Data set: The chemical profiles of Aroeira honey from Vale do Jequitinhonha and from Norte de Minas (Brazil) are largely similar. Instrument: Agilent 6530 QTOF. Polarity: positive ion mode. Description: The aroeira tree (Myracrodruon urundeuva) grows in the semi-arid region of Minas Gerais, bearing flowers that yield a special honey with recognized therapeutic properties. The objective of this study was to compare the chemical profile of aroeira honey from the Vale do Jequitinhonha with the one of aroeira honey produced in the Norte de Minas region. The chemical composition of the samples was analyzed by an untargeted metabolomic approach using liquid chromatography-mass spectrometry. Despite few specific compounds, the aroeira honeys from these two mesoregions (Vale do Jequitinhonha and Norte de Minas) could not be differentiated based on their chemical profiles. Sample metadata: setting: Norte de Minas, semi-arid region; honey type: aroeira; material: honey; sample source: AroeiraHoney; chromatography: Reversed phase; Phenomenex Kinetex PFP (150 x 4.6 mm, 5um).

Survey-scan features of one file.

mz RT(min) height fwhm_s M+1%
1019.315 2.58 3.5e3 6 72
686.204 2.58 3.4e3 7 60
106.065 2.58 2.6e3 2 -
929.282 2.58 2.1e3 7 80
126.056 2.58 1.9e3 10 -
577.108 2.58 1.7e3 5 -
122.097 2.58 1.6e3 2 -
1091.333 2.58 1.5e3 8 104
1262.387 2.58 1.4e3 7 86
228.088 2.58 1.3e3 8 -
678.210 2.58 1.2e3 7 -
205.081 2.58 1.2e3 4 -
384.084 2.58 1.1e3 12 -
305.082 2.58 1.1e3 4 -
1177.351 2.58 1.1e3 8 -
854.248 2.58 1.1e3 5 -
335.096 2.58 3.9e3 4 -
259.040 2.58 2.9e3 3 -
486.183 2.58 2.7e3 20 -
606.188 2.58 2.6e3 4 69
929.275 2.58 2.6e3 4 65
622.167 2.58 2.5e3 5 55
946.275 2.58 2.2e3 9 82
289.056 2.58 1.9e3 3 -
371.084 2.58 1.8e3 3 -
184.071 2.58 1.7e3 7 -
420.164 2.58 1.6e3 8 -
145.009 2.58 1.2e3 3 -
1343.407 2.58 1.1e3 5 -
687.207 2.59 2.9e3 4 -
416.167 2.59 2.3e3 4 -
849.771 2.59 2.2e3 3 -
525.655 2.59 2.1e3 12 -
1027.299 2.59 1.8e3 8 82
526.144 2.59 1.8e3 7 -
1182.383 2.59 1.6e3 6 71
316.111 2.59 1.4e3 3 -
487.179 2.59 1.1e3 4 -
1352.919 2.59 1.1e3 6 -
859.263 2.59 1.0e3 7 -
1190.875 2.60 3.1e3 3 -
1271.395 2.60 1.8e3 8 108
1198.355 2.60 1.7e3 7 -
1182.373 2.60 1.5e3 5 78
694.188 2.60 1.4e3 9 -
1352.417 2.60 1.4e3 6 100
376.161 2.60 1.0e3 3 -
1279.380 2.60 1.0e3 5 -
1011.824 2.60 1.0e3 6 -
1013.317 2.61 4.5e3 9 40
1100.337 2.61 2.3e3 7 94
786.223 2.61 2.1e3 7 -
1011.310 2.61 1.7e3 8 -
1175.371 2.62 1.9e3 8 55
1337.421 2.62 1.2e3 8 -
602.228 2.63 1.7e3 2 -
692.209 2.63 1.4e3 6 -
1355.430 2.63 1.3e3 5 72
270.098 2.63 1.1e3 4 -
773.109 2.63 1.3e3 6 -
1035.302 2.63 1.1e3 4 100
1280.401 2.64 4.6e3 5 105
110.072 2.64 4.2e3 4 -
1288.390 2.64 2.9e3 5 108
1272.909 2.64 2.0e3 5 54
867.243 2.64 1.4e3 10 -
1532.482 2.64 1.0e3 4 111
644.237 2.65 3.3e3 3 30
526.152 2.65 2.1e3 7 -
482.185 2.65 1.6e3 6 -
529.239 2.65 1.3e3 4 -
783.222 2.65 1.1e3 6 -
140.069 2.66 4.3e3 3 -
1063.265 2.66 2.9e3 5 54
703.695 2.66 2.7e3 6 -
1101.352 2.66 2.7e3 8 88
1361.429 2.66 2.4e3 5 112
1369.414 2.66 1.4e3 4 77
1198.861 2.66 1.2e3 7 -
129.054 2.66 1.1e3 6 -
1190.370 2.67 3.2e3 7 106
613.162 2.67 3.1e3 6 52
597.187 2.67 3.0e3 4 63
849.267 2.67 3.0e3 9 68
871.251 2.67 2.2e3 3 -
508.163 2.67 1.9e3 5 -
207.031 2.67 1.4e3 4 -
280.096 2.67 1.3e3 3 -
1442.953 2.67 1.3e3 5 -
204.124 2.67 1.1e3 4 -
395.115 2.68 4.4e3 3 -
439.142 2.68 4.4e3 3 -
614.181 2.68 4.3e3 7 58
305.084 2.68 3.3e3 2 -
337.022 2.68 3.1e3 13 -
380.125 2.68 2.9e3 2 -
687.217 2.68 2.9e3 5 60
142.087 2.68 2.3e3 3 -
111.050 2.68 2.3e3 6 -
124.076 2.68 2.2e3 4 -
